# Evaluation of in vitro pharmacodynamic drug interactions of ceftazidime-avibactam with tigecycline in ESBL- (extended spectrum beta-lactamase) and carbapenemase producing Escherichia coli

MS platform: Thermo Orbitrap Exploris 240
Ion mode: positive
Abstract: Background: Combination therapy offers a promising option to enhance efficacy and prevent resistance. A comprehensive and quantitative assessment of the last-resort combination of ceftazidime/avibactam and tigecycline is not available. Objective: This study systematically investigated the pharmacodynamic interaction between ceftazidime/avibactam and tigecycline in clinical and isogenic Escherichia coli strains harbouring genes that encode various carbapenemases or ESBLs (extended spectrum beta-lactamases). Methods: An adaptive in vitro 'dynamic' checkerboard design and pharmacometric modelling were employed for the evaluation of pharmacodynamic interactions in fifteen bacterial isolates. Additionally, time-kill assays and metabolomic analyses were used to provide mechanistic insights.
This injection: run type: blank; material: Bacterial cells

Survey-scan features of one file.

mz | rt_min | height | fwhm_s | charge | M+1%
170.0961 | 14.41 | 1.4e4 | 19 | - | -
74.0962 | 14.43 | 3.2e5 | 9 | - | -
140.0704 | 14.43 | 2.7e4 | 32 | - | -
225.1595 | 14.43 | 1.2e4 | 58 | - | -
122.0710 | 14.44 | 3.5e4 | 6 | - | -
163.0976 | 14.44 | 1.4e4 | 114 | - | -
68.0493 | 14.44 | 1.4e4 | 16 | - | -
174.0758 | 14.44 | 1.3e4 | 26 | - | -
123.0915 | 14.44 | 1.3e4 | 31 | - | -
336.3104 | 14.46 | 1.4e4 | 6 | - | -
74.0962 | 14.49 | 3.2e5 | 4 | - | -
105.0697 | 14.49 | 4.1e4 | 423 | - | -
200.1642 | 14.49 | 1.6e4 | 20 | - | -
614.4823 | 14.49 | 1.6e4 | 16 | - | -
494.8111 | 14.50 | 4.3e4 | 6 | - | -
147.0762 | 14.50 | 1.3e4 | 8 | - | -
83.0602 | 14.52 | 1.4e5 | 31 | - | -
181.0969 | 14.52 | 5.7e4 | 40 | - | -
156.0720 | 14.52 | 1.8e4 | 162 | - | -
208.1330 | 14.52 | 1.4e4 | 30 | - | -
137.1071 | 14.52 | 1.4e4 | 19 | - | -
353.2517 | 14.55 | 1.8e4 | 12 | - | -
184.1522 | 14.55 | 1.3e4 | 18 | - | -
174.1275 | 14.57 | 1.3e4 | 6 | - | -
185.9831 | 14.57 | 1.3e4 | 19 | - | -
139.0489 | 14.57 | 1.3e4 | 39 | - | -
155.1177 | 14.58 | 1.4e5 | 179 | - | -
236.9567 | 14.58 | 1.4e4 | 6 | - | -
143.9587 | 14.58 | 1.3e4 | 37 | - | -
174.1122 | 14.60 | 1.6e4 | 59 | - | -
122.0779 | 14.60 | 1.3e4 | 13 | - | -
353.5859 | 14.60 | 1.3e4 | 8 | - | -
208.1078 | 14.60 | 1.2e4 | 28 | - | -
84.0806 | 14.61 | 1.8e5 | 26 | - | -
130.0496 | 14.61 | 1.8e5 | 25 | - | -
101.0595 | 14.61 | 2.1e4 | 154 | - | -
236.1219 | 14.61 | 1.5e4 | 24 | - | -
188.0915 | 14.61 | 1.3e4 | 91 | - | -
275.1387 | 14.61 | 1.3e4 | 14 | - | -
84.0442 | 14.63 | 8.0e4 | 115 | - | -
233.0783 | 14.63 | 1.7e4 | 77 | - | -
231.0737 | 14.63 | 1.6e4 | 49 | - | -
212.1108 | 14.63 | 1.4e4 | 17 | - | -
60.0442 | 14.64 | 1.7e5 | 6 | 1 | 5
186.1122 | 14.64 | 1.3e4 | 27 | - | -
600.4670 | 14.66 | 1.4e4 | 93 | - | -
85.0839 | 14.66 | 1.3e4 | 11 | - | -
527.8484 | 14.66 | 1.3e4 | 18 | - | -
122.0710 | 14.67 | 4.3e4 | 16 | - | -
153.1384 | 14.67 | 1.8e4 | 88 | - | -
193.0969 | 14.67 | 1.4e4 | 14 | - | -
119.1177 | 14.69 | 4.3e4 | 271 | - | -
277.1543 | 14.69 | 1.8e4 | 76 | - | -
186.0911 | 14.69 | 1.4e4 | 6 | - | -
74.0599 | 14.70 | 2.4e5 | 5 | - | -
95.0602 | 14.70 | 3.6e4 | 478 | - | -
76.0755 | 14.70 | 3.3e4 | 217 | - | -
566.5691 | 14.70 | 1.3e4 | 8 | - | -
101.0789 | 14.70 | 1.3e4 | 33 | - | -
222.1234 | 14.72 | 1.7e4 | 43 | - | -
522.7823 | 14.72 | 1.7e4 | 21 | - | -
193.1333 | 14.72 | 1.5e4 | 63 | - | -
132.0653 | 14.74 | 2.5e5 | 9 | - | -
494.8110 | 14.74 | 6.8e4 | 4 | - | -
470.8109 | 14.74 | 2.4e4 | 9 | - | -
68.0493 | 14.74 | 1.4e4 | 99 | - | -
310.1756 | 14.74 | 1.3e4 | 15 | - | -
269.1066 | 14.75 | 1.9e4 | 390 | - | -
131.0813 | 14.75 | 1.4e4 | 20 | - | -
120.0653 | 14.77 | 4.1e5 | 4 | - | -
84.9595 | 14.77 | 1.9e4 | 152 | - | -
340.2227 | 14.77 | 1.6e4 | 36 | - | -
184.1078 | 14.77 | 1.4e4 | 109 | - | -
208.1330 | 14.77 | 1.3e4 | 6 | - | -
255.1336 | 14.77 | 1.3e4 | 18 | - | -
133.1050 | 14.78 | 1.2e5 | 670 | - | -
122.0832 | 14.78 | 3.5e4 | 8 | - | -
146.1650 | 14.78 | 1.6e4 | 41 | - | -
106.0683 | 14.78 | 1.6e4 | 8 | - | -
410.3000 | 14.78 | 1.3e4 | 11 | - | -
125.9860 | 14.80 | 1.6e5 | 106 | - | -
202.1071 | 14.80 | 1.3e4 | 37 | - | -
238.1548 | 14.81 | 1.7e4 | 83 | - | -
353.5860 | 14.81 | 1.4e4 | 7 | - | -
299.1825 | 14.81 | 1.3e4 | 6 | - | -
136.0867 | 14.83 | 2.4e4 | 247 | - | -
228.4188 | 14.83 | 1.9e4 | 10 | - | -
163.0864 | 14.83 | 1.5e4 | 38 | - | -
74.0599 | 14.84 | 2.4e5 | 9 | - | -
409.9659 | 14.84 | 1.6e4 | 19 | - | -
198.1316 | 14.84 | 1.5e4 | 31 | - | -
84.0806 | 14.86 | 1.7e5 | 20 | - | -
194.0922 | 14.86 | 1.6e4 | 243 | - | -
214.1184 | 14.86 | 1.3e4 | 24 | - | -
74.0963 | 14.87 | 3.3e5 | 21 | - | -
132.0653 | 14.87 | 2.4e5 | 6 | - | -
125.9860 | 14.87 | 1.6e5 | 157 | - | -
233.0782 | 14.87 | 1.3e4 | 5 | - | -
758.2202 | 14.89 | 1.7e4 | 132 | - | -
193.0969 | 14.89 | 1.4e4 | 16 | - | -
193.1333 | 14.89 | 1.3e4 | 30 | - | -
80.9477 | 14.91 | 1.3e4 | 53 | - | -
415.2973 | 14.91 | 1.3e4 | 7 | - | -
83.0602 | 14.94 | 1.4e5 | 34 | - | -
149.0707 | 14.94 | 1.7e4 | 24 | - | -
336.3105 | 14.94 | 1.2e4 | 30 | - | -
469.3922 | 14.98 | 1.3e4 | 8 | - | -
178.0973 | 15.00 | 1.9e4 | 39 | - | -
182.1286 | 15.00 | 1.5e4 | 14 | - | -
216.1228 | 15.00 | 1.3e4 | 6 | - | -
117.0672 | 15.01 | 2.0e4 | 122 | - | -
211.1637 | 15.01 | 1.7e4 | 41 | - | -
143.9966 | 15.03 | 2.6e4 | 129 | - | -
270.1921 | 15.03 | 1.3e4 | 22 | - | -
74.0963 | 15.04 | 3.4e5 | 25 | - | -
64.0156 | 15.04 | 1.4e4 | 30 | - | -
520.3321 | 15.04 | 1.3e4 | 46 | - | -
492.8154 | 15.08 | 1.5e4 | 9 | - | -
494.8111 | 15.09 | 7.3e4 | 6 | - | -
303.8834 | 15.09 | 5.5e4 | 6 | - | -
408.3680 | 15.09 | 1.8e4 | 99 | - | -
132.0653 | 15.11 | 2.7e5 | 9 | - | -
186.1486 | 15.11 | 1.7e4 | 206 | - | -
167.0126 | 15.12 | 1.2e5 | 159 | - | -
195.1126 | 15.14 | 5.2e4 | 18 | - | -
139.0500 | 15.14 | 1.3e4 | 31 | - | -
85.0840 | 15.15 | 1.4e4 | 32 | - | -
174.1123 | 15.17 | 1.5e4 | 9 | - | -
60.0443 | 15.18 | 1.6e5 | 48 | - | -
175.0864 | 15.18 | 1.6e4 | 50 | - | -
187.1261 | 15.18 | 1.4e4 | 104 | - | -
358.5836 | 15.18 | 1.3e4 | 13 | - | -
259.1651 | 15.18 | 1.3e4 | 6 | - | -
192.1381 | 15.20 | 1.5e4 | 21 | - | -
316.2227 | 15.20 | 1.4e4 | 41 | - | -
122.0826 | 15.21 | 3.5e4 | 6 | - | -
680.4790 | 15.21 | 1.6e4 | 74 | - | -
193.0970 | 15.21 | 1.5e4 | 46 | - | -
112.0504 | 15.21 | 1.5e4 | 19 | - | -
143.9588 | 15.21 | 1.4e4 | 8 | - | -
194.1174 | 15.23 | 1.6e5 | 138 | - | -
90.9765 | 15.23 | 2.1e4 | 126 | - | -
600.4672 | 15.23 | 1.3e4 | 30 | - | -
183.0844 | 15.24 | 1.4e4 | 17 | - | -
176.0816 | 15.24 | 1.4e4 | 15 | - | -
218.9840 | 15.26 | 1.3e4 | 13 | - | -
494.8111 | 15.28 | 1.4e5 | 4 | - | -
303.8834 | 15.28 | 6.2e4 | 9 | - | -
470.8113 | 15.28 | 3.4e4 | 6 | - | -
488.8217 | 15.28 | 1.7e4 | 20 | - | -
186.9561 | 15.28 | 1.5e4 | 11 | - | -
217.1334 | 15.28 | 1.2e4 | 12 | - | -
103.1228 | 15.31 | 1.6e5 | 14 | - | -
124.0755 | 15.31 | 1.2e4 | 30 | - | -
148.0602 | 15.32 | 1.9e4 | 74 | - | -
142.0973 | 15.32 | 1.7e4 | 224 | - | -
182.1286 | 15.32 | 1.3e4 | 8 | - | -
134.0810 | 15.34 | 1.5e5 | 11 | - | -
686.2002 | 15.34 | 1.3e4 | 13 | - | -
216.1229 | 15.35 | 1.6e4 | 44 | - | -
132.1049 | 15.35 | 1.2e4 | 12 | - | -
96.0555 | 15.37 | 1.4e4 | 40 | - | -
291.1336 | 15.38 | 1.5e4 | 10 | - | -
181.0969 | 15.40 | 5.9e4 | 34 | - | -
195.1126 | 15.40 | 4.9e4 | 15 | - | -
146.9802 | 15.40 | 1.4e4 | 19 | - | -
215.1251 | 15.41 | 1.5e4 | 75 | - | -
363.3102 | 15.41 | 1.3e4 | 22 | - | -
150.0660 | 15.41 | 1.2e4 | 12 | - | -
214.1184 | 15.43 | 1.7e4 | 7 | - | -
245.0952 | 15.43 | 1.6e4 | 104 | - | -
187.1262 | 15.43 | 1.5e4 | 75 | - | -
163.0864 | 15.43 | 1.3e4 | 47 | - | -
168.1017 | 15.44 | 2.1e4 | 63 | - | -
222.1235 | 15.44 | 1.5e4 | 95 | - | -
64.0156 | 15.44 | 1.4e4 | 17 | - | -
74.0599 | 15.46 | 2.5e5 | 32 | - | -
186.1122 | 15.46 | 1.3e4 | 12 | - | -
310.1757 | 15.46 | 1.3e4 | 68 | - | -
275.1387 | 15.46 | 1.2e4 | 19 | - | -
538.5380 | 15.48 | 2.0e4 | 98 | - | -
140.9615 | 15.48 | 1.3e4 | 42 | - | -
250.1775 | 15.48 | 1.3e4 | 36 | - | -
202.1072 | 15.49 | 1.5e4 | 31 | - | -
409.9659 | 15.52 | 1.6e4 | 19 | 3 | 107
190.0973 | 15.52 | 1.3e4 | 15 | - | -
130.0497 | 15.54 | 1.9e5 | 66 | - | -
134.0810 | 15.54 | 1.5e5 | 13 | - | -
181.0970 | 15.54 | 5.4e4 | 51 | - | -
182.1173 | 15.54 | 2.2e4 | 206 | - | -
256.1763 | 15.54 | 1.5e4 | 28 | - | -
120.0653 | 15.55 | 4.1e5 | 10 | - | -
84.0806 | 15.55 | 1.7e5 | 38 | 1 | 9
112.0504 | 15.55 | 1.6e4 | 45 | - | -
102.0548 | 15.57 | 1.3e5 | 155 | - | -
211.1638 | 15.58 | 1.9e4 | 19 | - | -
60.0443 | 15.60 | 1.6e5 | 22 | - | -
152.0817 | 15.60 | 2.2e4 | 28 | - | -
192.1381 | 15.60 | 1.5e4 | 14 | - | -
340.2227 | 15.60 | 1.5e4 | 71 | - | -
